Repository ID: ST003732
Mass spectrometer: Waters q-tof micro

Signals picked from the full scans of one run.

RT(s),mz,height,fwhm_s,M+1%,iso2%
306,757.594,1.4e3,1,-,-
306,818.603,7.4e3,3,49,-
306,810.635,5.7e3,4,-,-
306,747.116,2.9e3,3,-,-
306,820.626,1.9e3,1,49,-
306,763.605,1.7e3,3,44,-
306,1129.883,1.5e3,3,-,-
307,747.672,3.9e3,2,-,-
307,1126.058,3.2e3,3,74,-
307,776.548,2.9e3,2,-,-
307,1127.047,1.8e3,3,-,-
307,516.514,5.4e3,2,39,-
307,1116.376,2.4e3,2,-,-
307,785.623,9.7e3,2,-,-
307,811.656,3.0e3,3,-,-
307,764.557,3.0e3,2,-,-
307,721.522,1.7e3,4,44,-
307,721.233,1.6e3,2,70,-
307,816.557,6.4e3,3,-,-
307,1126.042,2.8e3,3,-,-
307,721.099,1.5e3,2,-,-
307,809.619,1.3e3,2,-,-
307,653.552,3.4e3,2,-,-
307,1115.367,2.1e3,2,130,-
308,726.537,1.6e3,1,58,-
308,746.667,6.9e3,3,-,-
308,817.562,4.1e3,3,-,-
308,1128.881,3.6e3,4,77,-
308,834.583,1.3e3,2,51,-
308,862.632,5.8e3,2,-,-
308,785.622,5.4e3,1,-,-
308,810.567,3.7e3,4,56,-
308,1141.889,2.7e3,4,-,-
308,550.628,1.8e3,2,-,-
309,914.661,1.7e3,3,-,-
309,848.607,1.4e3,4,-,-
309,726.548,1.4e3,2,-,-
309,819.596,1.4e3,1,-,-
309,837.579,2.5e3,3,-,-
309,786.598,9.0e3,7,-,-
309,785.572,6.0e3,5,-,-
309,810.644,2.2e3,2,-,-
309,886.630,2.2e3,3,-,-
309,804.592,1.1e4,3,51,19
309,629.552,1.0e4,3,46,-
309,814.551,2.4e3,2,-,-
310,809.589,2.7e3,2,-,-
310,643.529,2.3e3,4,-,-
310,817.541,1.8e3,2,-,-
310,877.588,1.6e3,3,-,-
310,876.596,3.2e3,3,-,-
310,637.552,2.9e3,3,56,17
310,660.558,7.9e3,3,52,16
310,387.289,1.7e3,3,-,-
310,800.551,8.6e3,2,62,-
310,637.558,2.9e3,2,56,-
310,816.568,2.4e3,4,-,-
310,735.585,1.8e3,2,-,-
310,510.297,1.6e3,2,-,-
310,639.494,1.6e3,3,38,-
310,631.564,1.5e3,4,-,-
310,808.588,6.3e3,3,-,-
310,686.570,3.3e3,2,42,-
310,665.514,2.1e3,3,49,-
311,392.294,7.1e3,3,19,-
311,611.543,6.2e3,6,50,13
311,634.542,5.5e3,3,-,-
311,484.282,4.5e3,2,21,-
311,361.276,3.2e3,3,-,-
311,719.563,2.4e3,2,-,-
311,823.599,2.3e3,3,-,-
311,834.645,1.7e3,1,-,-
311,818.579,4.5e3,4,-,-
311,655.565,1.9e3,3,-,-
312,762.528,2.4e3,4,57,-
312,805.573,1.6e3,2,-,-
312,681.485,1.4e3,5,-,-
312,810.589,6.5e3,3,-,-
312,390.278,4.7e3,4,18,-
312,436.283,2.4e3,3,-,-
312,617.540,1.6e3,1,-,-
312,735.571,4.6e3,3,-,-
312,819.561,1.5e3,3,-,-
312,750.543,5.4e3,5,42,-
312,523.472,4.1e3,3,43,-
312,850.576,3.6e3,3,56,-
312,743.576,2.9e3,3,-,-
312,558.510,2.7e3,2,-,-
312,854.654,1.6e3,2,-,-
313,561.525,1.1e4,3,46,-
313,364.262,8.8e3,3,20,-
313,755.556,6.9e3,1,36,-
313,808.594,2.6e3,2,-,-
313,587.540,1.9e3,4,-,-
313,579.437,1.4e3,2,-,-
313,591.536,8.0e3,3,39,-
313,820.621,7.4e3,5,-,-
313,792.562,7.4e3,2,-,-
313,285.243,5.5e3,3,-,-
313,563.466,4.6e3,2,32,-
